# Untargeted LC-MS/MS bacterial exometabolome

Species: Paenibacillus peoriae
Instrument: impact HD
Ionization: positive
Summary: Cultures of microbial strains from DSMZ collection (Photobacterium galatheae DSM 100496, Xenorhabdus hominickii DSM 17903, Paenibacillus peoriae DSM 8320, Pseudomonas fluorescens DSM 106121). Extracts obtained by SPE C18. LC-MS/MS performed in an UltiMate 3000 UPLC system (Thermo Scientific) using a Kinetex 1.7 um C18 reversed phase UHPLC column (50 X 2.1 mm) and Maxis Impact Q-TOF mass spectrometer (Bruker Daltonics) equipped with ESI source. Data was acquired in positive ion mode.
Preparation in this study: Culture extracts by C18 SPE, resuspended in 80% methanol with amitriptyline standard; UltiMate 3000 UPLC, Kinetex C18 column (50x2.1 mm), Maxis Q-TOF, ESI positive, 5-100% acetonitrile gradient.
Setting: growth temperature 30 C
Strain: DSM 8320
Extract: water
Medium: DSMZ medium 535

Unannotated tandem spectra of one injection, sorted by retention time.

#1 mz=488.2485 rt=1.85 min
129.028 <292>; 129.064 <366>; 146.029 <231>; 147.041 <306>; 147.078 <285>; 174.028 <269>; 182.016 <265>; 229.132 <999>; 244.145 <915>; 488.249 <255>

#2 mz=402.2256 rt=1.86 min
72.030 <209>; 86.049 <434>; 129.064 <468>; 133.024 <999>; 143.083 <176>; 156.105 <101>; 157.065 <191>; 171.083 <570>; 215.077 <79>; 232.106 <117>

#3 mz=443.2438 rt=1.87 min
70.014 <178>; 86.049 <175>; 147.042 <63>; 169.103 <256>; 185.136 <132>; 197.102 <133>; 227.079 <74>; 231.075 <999>; 232.078 <125>; 244.107 <95>

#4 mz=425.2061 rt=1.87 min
83.997 <350>; 102.011 <445>; 120.041 <365>; 129.064 <697>; 130.013 <510>; 136.039 <767>; 147.042 <406>; 148.026 <582>; 244.108 <999>; 249.139 <333>

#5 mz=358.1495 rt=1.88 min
70.013 <251>; 83.997 <421>; 86.049 <928>; 104.991 <337>; 110.030 <331>; 129.064 <253>; 134.007 <187>; 163.043 <376>; 183.047 <200>; 197.101 <999>

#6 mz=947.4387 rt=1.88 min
244.109 <85>; 369.165 <105>; 387.176 <123>; 543.236 <84>; 603.300 <320>; 630.272 <100>; 713.312 <308>; 731.323 <542>; 732.326 <231>; 947.440 <999>

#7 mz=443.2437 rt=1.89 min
70.014 <174>; 86.049 <155>; 147.042 <67>; 169.103 <196>; 185.137 <180>; 197.102 <91>; 227.080 <65>; 231.075 <999>; 232.078 <95>; 244.108 <80>

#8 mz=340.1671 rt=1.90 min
70.014 <359>; 110.030 <999>; 130.013 <435>; 147.042 <363>; 155.060 <523>; 227.080 <300>; 244.107 <316>; 266.106 <741>; 305.120 <481>; 323.132 <845>

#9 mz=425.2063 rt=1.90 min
83.997 <207>; 86.049 <274>; 102.012 <200>; 129.064 <333>; 130.012 <179>; 136.039 <999>; 148.027 <338>; 244.109 <366>; 249.139 <469>; 259.072 <179>

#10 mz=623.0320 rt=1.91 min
393.960 <164>; 413.968 <106>; 415.963 <113>; 455.981 <132>; 475.988 <163>; 477.983 <296>; 540.003 <807>; 541.007 <92>; 558.014 <256>; 623.032 <999>

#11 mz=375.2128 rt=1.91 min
72.030 <256>; 86.050 <709>; 116.030 <290>; 129.065 <999>; 134.008 <213>; 136.039 <763>; 157.064 <340>; 171.082 <417>; 197.102 <686>; 233.107 <234>

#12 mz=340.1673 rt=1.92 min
70.014 <305>; 110.030 <999>; 147.043 <270>; 155.059 <557>; 244.107 <276>; 249.079 <278>; 266.105 <675>; 288.093 <294>; 305.120 <461>; 323.132 <714>

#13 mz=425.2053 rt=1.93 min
83.997 <148>; 86.050 <161>; 120.041 <104>; 129.064 <187>; 130.013 <131>; 136.039 <999>; 148.026 <250>; 244.107 <150>; 249.139 <489>; 261.126 <184>

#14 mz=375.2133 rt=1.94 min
70.014 <208>; 72.030 <233>; 83.997 <313>; 86.050 <913>; 116.029 <303>; 129.065 <999>; 136.039 <935>; 157.064 <298>; 171.081 <368>; 197.102 <672>

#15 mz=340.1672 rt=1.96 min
70.014 <254>; 110.030 <999>; 130.013 <312>; 147.042 <326>; 155.060 <460>; 249.077 <262>; 266.106 <703>; 288.091 <275>; 305.120 <426>; 323.132 <771>

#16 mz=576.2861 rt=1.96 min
86.049 <113>; 201.097 <180>; 215.115 <999>; 216.117 <134>; 217.058 <288>; 227.079 <142>; 229.095 <347>; 243.112 <621>; 244.110 <191>; 342.190 <134>

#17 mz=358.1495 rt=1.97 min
83.997 <583>; 84.034 <191>; 86.050 <999>; 102.011 <232>; 110.030 <239>; 129.064 <231>; 134.007 <347>; 155.048 <174>; 163.043 <347>; 197.102 <803>

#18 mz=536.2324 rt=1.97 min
116.030 <172>; 136.039 <999>; 137.043 <101>; 181.068 <519>; 227.080 <352>; 258.087 <100>; 275.084 <141>; 292.112 <445>; 293.115 <82>; 421.164 <135>

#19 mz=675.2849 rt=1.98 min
70.014 <43>; 157.064 <81>; 185.063 <175>; 217.058 <71>; 227.043 <49>; 235.070 <186>; 245.055 <251>; 314.121 <51>; 332.132 <999>; 333.135 <157>

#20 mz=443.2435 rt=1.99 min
70.014 <135>; 86.050 <135>; 130.012 <47>; 147.041 <111>; 169.103 <60>; 173.097 <72>; 185.136 <148>; 231.075 <999>; 232.078 <109>; 244.108 <205>

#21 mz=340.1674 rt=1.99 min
70.013 <319>; 110.030 <999>; 130.012 <315>; 147.042 <377>; 155.060 <588>; 244.108 <358>; 249.077 <277>; 266.106 <851>; 305.120 <490>; 323.132 <776>

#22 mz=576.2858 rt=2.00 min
197.101 <149>; 201.098 <285>; 215.114 <999>; 217.058 <355>; 227.080 <235>; 229.095 <349>; 235.070 <125>; 243.112 <692>; 244.111 <190>; 342.190 <161>

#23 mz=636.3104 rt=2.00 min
110.030 <494>; 209.078 <153>; 355.161 <242>; 391.199 <523>; 392.203 <105>; 419.196 <759>; 420.199 <162>; 462.241 <102>; 490.236 <244>; 636.310 <999>

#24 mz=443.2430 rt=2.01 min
70.014 <160>; 86.049 <189>; 130.012 <54>; 147.042 <130>; 169.103 <61>; 173.098 <85>; 185.136 <156>; 231.075 <999>; 232.078 <115>; 244.108 <213>

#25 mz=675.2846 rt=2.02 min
70.014 <41>; 157.065 <78>; 185.064 <167>; 217.057 <60>; 227.043 <51>; 235.070 <171>; 245.055 <215>; 314.119 <47>; 332.132 <999>; 333.135 <146>

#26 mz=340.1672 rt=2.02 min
70.014 <235>; 110.030 <999>; 130.012 <264>; 147.042 <282>; 155.060 <398>; 244.108 <303>; 249.077 <263>; 266.106 <745>; 305.121 <370>; 323.132 <716>

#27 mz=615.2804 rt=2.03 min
129.064 <134>; 150.024 <97>; 209.067 <75>; 222.100 <58>; 240.112 <157>; 247.090 <999>; 248.093 <129>; 351.154 <118>; 369.167 <190>; 615.282 <319>

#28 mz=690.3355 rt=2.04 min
187.079 <330>; 197.102 <226>; 215.116 <237>; 244.071 <281>; 262.084 <195>; 312.140 <505>; 330.152 <999>; 401.231 <406>; 429.227 <307>; 558.277 <210>

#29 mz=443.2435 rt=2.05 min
70.014 <183>; 86.049 <161>; 130.012 <55>; 147.042 <138>; 173.098 <78>; 185.137 <155>; 231.075 <999>; 232.078 <113>; 244.108 <248>; 245.094 <44>

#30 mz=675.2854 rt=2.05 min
157.064 <76>; 185.063 <165>; 217.057 <61>; 227.043 <53>; 235.070 <182>; 245.056 <236>; 314.120 <51>; 332.132 <999>; 333.135 <164>; 344.133 <52>
